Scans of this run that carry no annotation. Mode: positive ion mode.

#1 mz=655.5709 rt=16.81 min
Product m/z,Intensity
343.2312,14
355.1904,82
356.3347,100
368.2224,12
369.2852,29
382.3121,11
384.2756,23
464.1329,10
465.4701,29
466.3678,88
479.6855,17
483.4167,15
492.5847,12
494.5066,13
504.5721,38
511.3382,43
518.8604,18
519.6818,11
586.7184,32
591.5862,19
620.5961,20
638.5051,20

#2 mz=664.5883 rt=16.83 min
Product m/z,Intensity
339.4141,5
353.3709,3
365.3354,26
367.3333,30
369.1113,3
489.1382,7
496.2720,4
527.7650,9
537.8154,3
552.2821,30
595.8361,4
596.9507,4
601.4530,17
607.4240,15
608.2838,100
619.4296,5
628.3221,6
629.5021,34
646.4863,26
647.5071,85

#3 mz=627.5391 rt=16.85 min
Product m/z,Intensity
327.1836,19
328.1998,15
465.3782,60
466.3491,100
610.3182,12

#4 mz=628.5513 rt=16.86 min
Product m/z,Intensity
327.1755,16
328.2021,21
329.2349,7
355.2471,6
465.3905,31
466.3760,100
467.3551,71
610.2745,10
611.3403,12

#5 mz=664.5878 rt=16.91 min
Product m/z,Intensity
341.1751,8
343.2284,4
363.1085,5
364.4013,3
365.2229,21
367.2336,17
391.3612,3
401.3805,4
503.4344,4
528.0067,4
552.2746,24
596.6406,4
601.6529,16
606.2960,4
607.3550,19
608.3258,100
619.4109,5
629.4217,53
646.3005,6
647.5081,79

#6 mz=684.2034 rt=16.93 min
Product m/z,Intensity
221.0389,3
266.9842,5
281.0077,3
340.9464,34
355.0002,20
428.9525,100

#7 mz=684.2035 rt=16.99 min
Product m/z,Intensity
266.9733,5
281.1239,4
340.9588,36
354.9714,19
358.3752,4
428.4864,3
428.9916,100
444.9386,3

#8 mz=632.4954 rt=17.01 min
Product m/z,Intensity
327.1449,5
349.1740,16
350.2816,9
465.3464,22
466.3380,31
487.3451,73
488.3049,100

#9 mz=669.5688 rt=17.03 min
Product m/z,Intensity
197.1850,11
283.3417,44
293.2694,11
311.2866,85
312.3703,29
313.3766,95
330.1361,9
339.2661,100
363.1844,13
370.3881,41
385.1925,28
386.3667,14
395.4093,10
396.2687,18
398.3665,13
493.3588,12
532.9273,40
542.6914,19
550.5439,20
600.7567,69
634.2584,14
651.5190,52

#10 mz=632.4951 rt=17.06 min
Product m/z,Intensity
327.2487,5
349.1663,19
350.1372,10
465.3288,21
466.3498,32
487.3063,75
488.3233,100

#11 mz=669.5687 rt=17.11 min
Product m/z,Intensity
283.2289,18
293.2334,25
311.2316,100
313.2389,47
327.3206,13
329.3273,37
339.3682,99
341.3493,80
365.4099,11
369.3907,51
370.3167,12
383.3287,19
386.2152,17
395.3086,21
396.3199,66
479.0457,11
494.4044,35
532.8462,49
600.9054,65
622.8651,13
633.6755,9
651.4000,55

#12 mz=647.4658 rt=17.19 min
Product m/z,Intensity
189.9091,6
214.0909,5
252.3147,15
288.2930,62
311.1370,17
313.7273,5
330.2345,25
342.1441,13
364.1818,7
395.3167,14
465.2762,24
488.4546,6
519.5455,5
520.4545,6
550.6791,12
573.4545,5
578.7162,48
586.9091,5
589.3983,13
627.9589,16
628.6446,67
629.4857,100

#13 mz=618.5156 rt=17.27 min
Product m/z,Intensity
158.1877,3
279.3257,6
305.1971,9
306.2523,8
313.2929,20
314.3163,13
335.0889,25
336.3750,14
339.2413,26
340.3775,31
361.2257,100
362.1746,60
481.8526,6
482.5501,3
549.8607,4
600.6132,8

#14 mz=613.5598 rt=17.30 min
Product m/z,Intensity
223.1215,6
268.1445,6
269.0914,9
281.9965,6
313.3189,39
314.3134,39
339.2945,31
340.3560,32
341.2250,3
355.1400,16
356.0780,41
357.1168,33
358.0611,56
372.0117,6
373.0960,8
476.7224,15
544.7949,22
545.8057,4
578.4264,100
595.2603,4
596.0130,38
596.6182,56

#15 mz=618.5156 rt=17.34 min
Product m/z,Intensity
305.2321,11
306.1580,9
313.1462,28
314.3432,14
335.1516,36
336.2496,16
339.2049,42
340.3190,35
361.1946,100
362.2115,77
549.9164,4
550.8384,4
555.4476,3
600.5611,10

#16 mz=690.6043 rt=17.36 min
Product m/z,Intensity
283.3230,7
297.1247,6
339.2780,9
340.1786,24
340.9539,6
351.2289,5
361.3167,5
369.1453,27
407.3171,7
433.0011,12
434.0394,8
460.9496,9
554.0909,3
573.4874,7
630.4419,19
632.4128,7
645.6781,7
653.6808,6
655.4741,31
673.5977,100

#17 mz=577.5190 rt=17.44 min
Product m/z,Intensity
135.1636,10
151.1637,9
165.2018,7
167.2067,3
177.2287,4
205.2502,4
239.0335,35
247.2986,33
265.1956,100
297.3312,4
313.2860,41
321.2380,13
503.4216,13

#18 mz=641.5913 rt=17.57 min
Product m/z,Intensity
283.2570,20
313.3224,8
327.1298,7
339.3379,11
340.2057,16
341.2250,100
342.3201,84
359.2604,7
367.1920,23
368.2920,19
369.1125,6
465.4310,17
466.3993,43
479.3708,24
480.3983,65
494.4706,8
504.8313,15
572.8240,19
606.4279,25
623.3646,16
624.1469,39
624.7630,7

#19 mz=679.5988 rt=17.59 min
Product m/z,Intensity
262.2727,5
307.3123,11
345.2262,10
355.2394,48
379.3617,22
418.8182,4
436.1892,19
438.4116,12
463.4918,15
489.3219,22
490.4548,19
517.5848,32
518.4966,54
596.7273,5
602.7273,4
633.3859,34
644.5598,66
661.4420,19
662.1204,100

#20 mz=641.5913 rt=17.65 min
Product m/z,Intensity
328.2662,10
339.4124,17
340.3526,23
341.3197,86
342.3624,100
367.3133,35
368.3636,37
369.3181,7
452.3562,6
465.3647,45
466.4261,60
479.3273,45
480.4120,100
494.1839,6
504.7736,16
514.9565,4
572.8508,28
573.5626,10
578.3971,9
605.5314,5
606.4157,17
624.1776,68

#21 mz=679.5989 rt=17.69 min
Product m/z,Intensity
327.0940,23
381.2002,29
381.9091,4
384.4625,18
405.2312,18
478.3636,4
490.2634,14
517.3563,19
518.3230,47
522.5455,5
543.0498,16
610.5455,5
611.7759,12
619.3309,35
633.3724,84
644.5720,24
662.3227,100

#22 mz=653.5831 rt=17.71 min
Product m/z,Intensity
297.3659,23
311.3673,20
328.2231,42
355.3347,58
356.4402,69
381.3532,21
413.6770,16
436.6851,21
464.3347,40
465.2324,27
466.3945,47
491.4583,66
492.3452,100
517.0291,62
570.4020,22
576.1354,15
602.9484,19
607.2964,29
618.6288,51
626.4054,16
635.7625,44
636.2977,35

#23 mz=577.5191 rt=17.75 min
Product m/z,Intensity
135.1080,13
137.1773,5
149.1531,12
151.0973,7
163.1792,5
165.1955,6
221.2372,3
239.0269,26
247.2100,30
264.2369,4
265.2030,100
297.3370,4
313.1733,41
321.2451,13
503.4776,12

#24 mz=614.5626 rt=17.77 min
Product m/z,Intensity
313.2017,34
314.1664,42
315.3337,29
327.2876,14
339.2630,14
340.2687,31
341.2176,91
355.1004,5
357.0402,21
358.0366,7
358.9045,12
369.1917,5
439.3852,22
453.3798,69
467.4135,9
545.6409,3
579.4184,100
595.8943,4
596.4547,6
597.2833,100

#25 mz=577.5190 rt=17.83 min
Product m/z,Intensity
135.1561,14
149.1034,12
151.1597,9
221.1622,4
239.0937,31
247.2168,31
265.2628,100
297.2332,4
313.2262,34
321.2403,16
503.5032,9

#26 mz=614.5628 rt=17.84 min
Product m/z,Intensity
313.1788,23
314.2996,58
315.2706,30
327.2739,7
339.3073,22
340.2137,38
341.3115,78
357.0529,12
358.1785,6
358.9474,13
369.3777,5
415.1067,4
425.3981,3
439.4210,14
453.4026,45
467.3611,7
478.7060,4
578.6767,8
579.4537,100
595.7986,3
596.8936,57
597.5378,87

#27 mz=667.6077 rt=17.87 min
Product m/z,Intensity
311.3859,14
327.1370,64
341.3742,16
363.3033,7
367.2380,5
369.2905,4
383.1930,100
506.3661,3
530.8174,5
649.6695,4
650.6139,9

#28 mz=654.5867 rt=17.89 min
Product m/z,Intensity
327.1815,7
341.3177,7
355.2109,53
357.2811,4
381.3127,12
383.2568,11
465.3755,83
479.2838,4
493.3037,100
619.5109,3
636.4667,7
637.4157,22

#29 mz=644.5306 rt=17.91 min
Product m/z,Intensity
305.1552,16
306.2728,8
339.2367,51
340.2611,29
359.2993,5
360.2863,4
361.2052,100
362.3114,67

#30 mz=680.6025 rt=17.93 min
Product m/z,Intensity
286.3142,7
367.4531,13
381.3389,65
382.1712,14
383.3005,100
407.3794,33
409.6738,9
437.4111,12
491.4551,27
527.7273,4
543.8422,34
547.4545,4
549.6772,8
575.5106,32
603.5455,3
620.8309,11
624.1299,8
634.2625,24
635.9593,10
645.5859,7
662.5897,12
663.2907,57

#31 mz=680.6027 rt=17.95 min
Product m/z,Intensity
273.1428,5
379.3636,3
381.2560,41
383.3228,100
407.2861,60
409.2159,14
491.3033,28
519.4489,12
545.0385,13
547.4073,10
575.6797,5
609.4930,7
611.6853,6
613.0157,13
620.5010,10
634.4977,25
635.1838,11
645.5610,33
661.9106,9
662.9919,23
663.5773,21

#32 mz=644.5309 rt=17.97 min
Product m/z,Intensity
303.2351,3
305.1349,22
306.2269,11
339.2371,47
340.1858,31
359.2585,9
360.2159,7
361.1776,100
362.2742,71

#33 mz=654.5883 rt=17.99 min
Product m/z,Intensity
327.3902,4
355.2224,47
381.3096,4
383.2690,5
465.3177,89
493.3488,100
637.2694,19

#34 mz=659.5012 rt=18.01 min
Product m/z,Intensity
347.3197,7
355.3365,9
377.3226,51
386.1880,5
403.4087,4
414.1679,9
415.1378,4
465.2423,22
487.3737,87
493.1405,11
493.6601,14
515.4337,100
523.4789,15
590.7718,26
598.8704,3
599.6013,7
612.8309,6
641.4609,7
642.2897,15

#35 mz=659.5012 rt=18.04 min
Product m/z,Intensity
353.9529,3
355.2191,13
377.2834,29
383.4102,3
385.3578,4
465.3185,21
487.3441,74
493.3948,22
494.7235,5
515.3807,100
522.8521,9
590.9303,9
598.5396,4
608.5909,3
641.4555,7
642.1344,9

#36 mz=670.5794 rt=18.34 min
Product m/z,Intensity
329.2914,20
330.1276,17
332.3589,22
341.2208,10
359.2224,20
360.3416,25
361.1709,31
362.4055,14
385.2820,79
386.3792,55
387.2557,30
397.3105,100
414.0494,10
495.3260,36
533.7731,32
551.6286,28
601.6381,33
602.3842,23
623.5975,10
637.6869,9
652.4697,41
653.1611,42

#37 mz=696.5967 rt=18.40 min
Product m/z,Intensity
311.3691,100
361.6810,5
362.2309,6
397.3416,63
414.3224,6
423.2652,68
425.3983,47
451.2186,6
495.6894,7
549.5737,25
551.5455,3
559.6259,11
560.7529,12
577.4807,48
606.4546,4
610.8644,5
611.4034,6
628.0905,18
628.7165,14
636.9454,7
678.4934,7
679.2112,27

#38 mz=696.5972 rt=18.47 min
Product m/z,Intensity
311.3062,100
340.3572,9
357.3259,15
357.9498,4
391.6829,7
397.3474,37
423.3707,53
425.4741,17
451.6817,7
453.3174,23
549.5243,13
559.7497,15
560.6828,6
577.4600,28
579.0916,6
613.5100,4
627.8525,11
628.6395,26
649.8109,7
654.5984,5
655.1879,8
679.0354,13

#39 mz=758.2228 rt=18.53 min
Product m/z,Intensity
221.1184,3
248.8855,5
265.0587,8
267.0759,5
281.0038,100
298.7520,8
341.0287,18
354.9465,9
415.0641,6
428.9015,29
502.8470,39
740.5399,4

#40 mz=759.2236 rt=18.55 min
Product m/z,Intensity
248.8936,4
265.0727,9
267.0932,3
281.0142,100
282.0043,53
298.8028,5
340.9519,18
342.0312,8
354.9948,8
356.0340,4
415.0205,5
415.9276,4
428.9547,24
429.9203,21
502.8302,22
503.8434,32
741.4289,4

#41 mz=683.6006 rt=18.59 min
Product m/z,Intensity
206.9566,8
221.0909,4
266.9476,8
341.0979,23
354.9160,13
366.3235,8
383.3638,23
384.2905,42
385.3119,8
410.0909,4
412.3192,7
428.9838,100
466.5455,4
468.4096,9
520.3636,4
522.4053,30
546.5057,16
547.8141,14
578.6799,11
614.9664,40
615.9293,32
619.4008,8

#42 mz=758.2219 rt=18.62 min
Product m/z,Intensity
221.1096,6
249.0099,5
265.0597,6
266.9580,3
281.0028,100
340.9482,17
354.9881,9
414.9291,7
428.9581,27
502.8745,40
740.4365,4

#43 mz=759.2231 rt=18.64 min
Product m/z,Intensity
221.0717,4
249.0704,5
264.9301,6
266.9884,3
281.0028,100
282.0186,53
340.9584,18
342.0652,8
354.9915,8
355.9757,4
415.0215,4
415.9420,6
428.9887,21
430.0146,19
502.8302,27
503.8159,37
741.4969,4

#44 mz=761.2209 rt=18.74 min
Product m/z,Intensity
221.1425,9
265.0070,9
266.9880,11
281.0291,100
282.0006,79
283.0075,72
284.0319,30
341.1594,11
342.0260,11
343.0118,15
344.0656,10
430.0070,21
430.9768,25
432.0090,18
503.0394,8
503.9697,37
504.9823,39
505.9138,31
617.3742,10
624.7834,13
692.7590,13
743.4505,20

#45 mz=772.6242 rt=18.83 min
Product m/z,Intensity
186.9469,10
197.1160,100
261.3180,12
274.0527,13
289.3151,12
385.4003,10
399.1819,12
473.2287,12
489.3840,52
490.4618,24
500.5935,12
515.4302,73
516.3083,87
526.1780,15
529.3224,13
599.7678,11
635.8161,36
636.7689,21
645.4713,21
690.0148,18
703.8309,14
727.5591,36

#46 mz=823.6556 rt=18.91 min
Product m/z,Intensity
314.0351,13
327.2727,5
523.4049,11
524.4979,11
525.4111,18
548.3110,11
549.4297,100
550.3533,31
551.5421,14
577.3677,62
578.1373,13
686.6848,79
687.6364,6
697.7651,13
754.5992,49
755.1040,27
755.7173,29
764.6308,81
776.5935,12
778.9485,13
803.1862,24
806.4098,10

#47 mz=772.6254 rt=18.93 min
Product m/z,Intensity
195.2026,22
197.1319,100
247.2309,13
285.2342,14
395.3267,12
489.3103,61
490.2634,49
501.2225,16
515.3746,97
516.3111,45
526.2624,37
526.7745,16
577.4587,21
599.4254,39
600.4452,22
621.8707,11
635.7450,50
703.7208,18
704.7723,13
725.9583,15
727.5075,65
755.1389,13

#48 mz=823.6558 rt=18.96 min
Product m/z,Intensity
517.7668,10
523.4695,16
541.5056,9
547.4113,8
549.3081,44
550.3633,43
551.6376,19
577.2663,35
578.5889,12
672.6961,25
673.6753,11
686.1348,17
687.0000,4
740.8620,15
752.5862,12
754.4252,22
755.0396,66
764.5401,100
776.4546,4
805.7273,5
807.0476,8
814.3154,10

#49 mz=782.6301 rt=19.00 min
Product m/z,Intensity
201.2070,6
293.1621,15
309.3083,4
311.2307,22
437.2898,100
439.3901,12
461.3062,7
463.4103,6
487.4182,4
511.3487,23
621.4022,28
765.4105,39

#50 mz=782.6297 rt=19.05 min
Product m/z,Intensity
201.0911,6
291.3257,3
293.3302,10
311.2668,27
437.3082,100
439.3491,12
461.3618,6
463.3438,5
509.4225,4
511.2731,18
621.4000,18
747.5434,5
765.5374,31

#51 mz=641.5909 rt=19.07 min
Product m/z,Intensity
176.9455,4
339.3649,13
340.3607,10
341.3003,79
342.3310,100
367.2254,21
368.2721,8
369.9926,9
415.3279,4
468.1393,3
494.5063,4
504.8245,14
505.8094,12
519.5067,4
572.9079,9
573.7809,20
595.1225,8
596.3248,6
606.3156,31
606.9026,14
623.6517,10
624.4976,96

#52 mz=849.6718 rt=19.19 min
Product m/z,Intensity
397.0909,3
462.8182,3
549.4883,16
551.4850,46
575.5714,43
576.5015,100
577.4323,43
578.6600,37
699.2728,4
756.3636,5
781.0909,3
781.8150,14
782.7273,4
814.8182,4
817.6846,13
831.7273,3
832.5148,24
834.8606,10

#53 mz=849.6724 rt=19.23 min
Product m/z,Intensity
312.3636,5
370.8632,9
549.4484,30
550.4402,36
551.3177,10
552.6642,26
558.4913,14
575.1852,21
575.7942,35
576.5449,100
578.5981,10
726.1818,4
780.5893,11
789.1428,8
817.8298,15
832.2261,8

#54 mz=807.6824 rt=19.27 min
Product m/z,Intensity
201.1271,24
269.2653,10
285.3300,3
287.2613,10
293.2971,6
309.3322,4
311.3514,5
361.2626,7
463.2767,65
465.3658,15
485.3814,5
487.2809,100
489.4977,4
509.4961,4
511.4266,12
555.5496,5
573.5676,4
611.4990,5
647.4783,33
671.9126,3
773.6030,4
791.5076,79

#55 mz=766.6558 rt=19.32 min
Product m/z,Intensity
467.3430,62
493.3018,100
577.4520,30

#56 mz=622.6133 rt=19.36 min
Product m/z,Intensity
327.3185,13
363.2727,4
461.1732,14
486.8194,47
494.0490,8
553.8184,14
554.7681,46
561.2310,7
604.4742,100
605.3356,45
613.7816,7

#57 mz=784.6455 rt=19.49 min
Product m/z,Intensity
201.0912,6
269.1795,11
287.1553,20
311.3331,3
337.2742,5
439.3978,14
463.2778,100
465.3783,8
487.2975,16
623.4097,37
749.5115,9
767.5252,74

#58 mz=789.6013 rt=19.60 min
Product m/z,Intensity
337.3498,3
351.2584,8
461.4223,7
463.3590,9
485.2640,45
509.2946,65
533.3929,24
623.5153,6
645.4138,100
771.5103,4

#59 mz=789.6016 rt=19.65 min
Product m/z,Intensity
327.2588,3
337.3391,4
351.2812,9
439.3197,5
461.3112,14
463.3802,4
485.2976,44
487.3518,4
509.2845,62
533.2932,40
623.4515,12
644.6152,3
645.4055,100

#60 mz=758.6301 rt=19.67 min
Product m/z,Intensity
201.0912,9
203.1400,5
267.2450,5
269.1745,12
281.0635,14
285.1410,6
287.1710,28
311.3304,3
341.1782,3
429.0373,5
437.2543,100
439.3697,25
485.3547,5
487.2511,22
502.9843,8
597.3627,29
723.5792,4
741.4340,43

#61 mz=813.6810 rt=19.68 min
Product m/z,Intensity
283.2716,20
311.1818,6
313.1908,22
442.4156,17
465.4820,74
466.5440,20
487.3637,21
509.3711,84
513.1378,19
516.3135,11
517.5897,11
529.2352,12
533.6874,23
620.8568,11
623.4950,12
650.5101,13
651.5926,17
669.5678,100
676.6328,51
677.6921,13
744.7678,57
795.7776,16

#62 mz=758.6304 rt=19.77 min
Product m/z,Intensity
201.1926,14
203.2026,4
259.2586,5
267.2899,11
269.1787,19
281.0742,23
285.2369,9
287.3019,29
311.3586,3
313.2679,4
341.1576,5
411.3526,4
429.0482,6
437.2548,100
439.2769,53
485.3994,13
487.2537,28
502.6541,4
503.1946,4
597.4072,34
741.5068,55

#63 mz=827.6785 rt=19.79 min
Product m/z,Intensity
376.7712,13
541.8182,4
552.4941,8
554.7798,10
569.4545,4
622.5067,10
652.4114,8
676.1409,10
690.5031,13
691.8698,16
711.6818,14
758.9102,100
759.8685,16
781.0995,16
808.7273,4
809.6761,9

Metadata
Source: Mus musculus
Instrument: LTQ-FT Thermo Scientific
Sample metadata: genotype: wild type; material: hepatocyte lipid droplets; treatment: fed high-fat diet; method: TG positive mode LC-MS, LTQ ion trap
Title: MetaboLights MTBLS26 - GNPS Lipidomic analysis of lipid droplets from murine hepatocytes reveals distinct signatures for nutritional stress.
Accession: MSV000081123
